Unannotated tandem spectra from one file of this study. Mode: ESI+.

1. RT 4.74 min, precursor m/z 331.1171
78.0462: 28
105.0334: 45
106.0417: 47
134.0363: 89
138.0316: 93
152.0468: 53
167.0702: 100
220.1086: 37
239.1481: 22
259.8445: 24

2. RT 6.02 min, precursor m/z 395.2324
71.0489: 10
84.0808: 27
97.0648: 21
109.0647: 100
122.0964: 14
130.0650: 23
144.0805: 63
154.0651: 19
156.0806: 40
158.0957: 11
168.0806: 32
171.0915: 21
180.1382: 11
184.0756: 56
192.1384: 14
196.0758: 11
197.1068: 33
202.0866: 16
214.0861: 16
216.1019: 53
228.1017: 20
248.1436: 14
277.1700: 26
306.1850: 67
335.2113: 95
337.1912: 13
363.2058: 19
395.2285: 12

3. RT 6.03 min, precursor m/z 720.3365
107.0492: 28
131.0491: 17
135.0441: 11
137.0596: 72
145.0646: 19
147.0439: 12
151.0388: 27
151.0750: 17
162.0675: 30
163.0750: 100
164.0838: 11
171.0800: 20
175.0752: 37
177.0906: 34
188.0829: 11
189.0912: 18
191.1067: 15
201.0907: 17
203.1064: 77
215.1068: 12
219.1015: 22
221.1165: 67
241.1220: 40
259.1324: 61
283.1320: 11
297.1121: 15
311.1277: 12
381.1689: 15

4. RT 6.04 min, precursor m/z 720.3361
65.0385: 6
79.0542: 8
91.0545: 33
95.0491: 9
103.0542: 54
105.0699: 20
107.0491: 74
115.0540: 21
117.0700: 25
122.0362: 8
128.0620: 19
129.0690: 7
131.0491: 27
131.0858: 6
135.0431: 7
135.0806: 7
137.0597: 100
143.0856: 21
145.0639: 17
147.0438: 10
151.0386: 21
162.0671: 18
163.0756: 6
175.0750: 26
188.0828: 22
211.0747: 6
226.0983: 6
367.8287: 5

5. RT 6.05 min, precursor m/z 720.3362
107.0484: 29
112.0487: 7
131.0487: 24
137.0595: 63
145.0644: 25
147.0433: 11
151.0387: 15
151.0754: 12
161.0587: 8
162.0673: 12
163.0753: 100
164.0824: 8
171.0801: 24
175.0755: 42
177.0907: 29
189.0904: 11
191.1049: 13
201.0912: 11
203.1064: 80
215.1060: 11
219.1010: 26
221.1168: 55
241.1217: 49
259.1328: 70
283.1332: 9
297.1152: 7
313.1058: 8
383.1904: 9

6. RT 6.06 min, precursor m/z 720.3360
83.0837: 8
103.0541: 11
107.0490: 53
131.0488: 14
137.0593: 100
145.0645: 19
147.0443: 11
149.0597: 10
151.0385: 16
153.1295: 8
162.0677: 19
163.0751: 48
171.0793: 10
175.0746: 32
177.0904: 11
188.0827: 9
189.0910: 11
203.1063: 51
226.0989: 9
227.1082: 13
241.1207: 16
302.6785: 8
304.2388: 10
384.0155: 10
580.1317: 9

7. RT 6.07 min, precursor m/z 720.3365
79.0542: 14
91.0541: 23
95.0488: 14
103.0542: 65
105.0693: 10
107.0486: 77
115.0541: 17
117.0699: 14
128.1331: 9
131.0487: 18
137.0595: 100
145.0647: 14
151.0388: 15
162.0673: 19
175.0752: 24
371.3997: 9
433.1129: 11
535.8579: 12

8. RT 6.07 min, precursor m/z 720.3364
107.0491: 14
131.0495: 17
137.0597: 57
145.0648: 13
147.0441: 21
151.0388: 27
151.0763: 18
162.0673: 43
163.0751: 100
171.0803: 19
175.0750: 18
177.0911: 17
203.1063: 80
216.1375: 59
221.1175: 77
241.1215: 26
259.1320: 62
330.8615: 13
407.8674: 11
450.7943: 12
615.9858: 13

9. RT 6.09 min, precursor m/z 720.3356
95.0484: 18
103.0543: 24
105.0691: 17
107.0490: 65
115.0550: 13
120.9426: 13
137.0594: 100
141.0703: 15
143.0852: 18
151.0382: 16
188.0829: 18
220.1339: 19
323.7898: 13
